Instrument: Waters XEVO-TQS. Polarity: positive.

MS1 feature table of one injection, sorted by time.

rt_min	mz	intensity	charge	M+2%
7.85	166.794	3.9e6	-	-
7.85	141.883	3.6e6	-	-
7.85	122.286	3.3e6	-	-
7.85	98.847	3.1e6	-	-
7.87	149.184	5.6e6	-	-
7.87	148.671	5.3e6	-	-
7.87	158.341	4.9e6	-	-
7.87	172.750	4.5e6	-	-
7.87	149.248	4.5e6	-	-
7.87	211.813	4.5e6	-	-
7.87	115.754	4.2e6	-	-
7.87	176.721	3.6e6	-	-
7.87	176.656	3.3e6	-	-
7.89	474.852	5.7e6	-	-
7.89	148.607	5.5e6	-	-
7.89	452.699	5.3e6	-	-
7.89	454.876	4.7e6	-	-
7.89	454.940	4.5e6	-	-
7.89	475.812	3.9e6	-	-
7.89	98.911	3.6e6	-	-
7.89	475.876	3.5e6	-	-
7.89	121.838	3.2e6	-	-
7.89	153.026	2.8e6	-	-
7.90	475.684	5.9e6	-	-
7.90	148.991	5.6e6	-	-
7.90	173.391	5.5e6	-	-
7.90	111.207	5.3e6	-	-
7.90	149.120	4.9e6	-	-
7.90	110.759	4.5e6	-	-
7.90	110.823	4.0e6	-	-
7.90	475.748	3.8e6	-	-
7.90	476.004	3.3e6	-	-
7.92	182.932	5.0e6	-	-
7.92	217.128	4.5e6	-	-
7.92	110.887	4.3e6	-	-
7.92	199.390	3.9e6	-	-
7.92	474.788	3.5e6	-	-
7.92	609.687	3.4e6	-	-
7.94	123.759	4.5e6	-	-
7.94	299.284	3.9e6	-	-
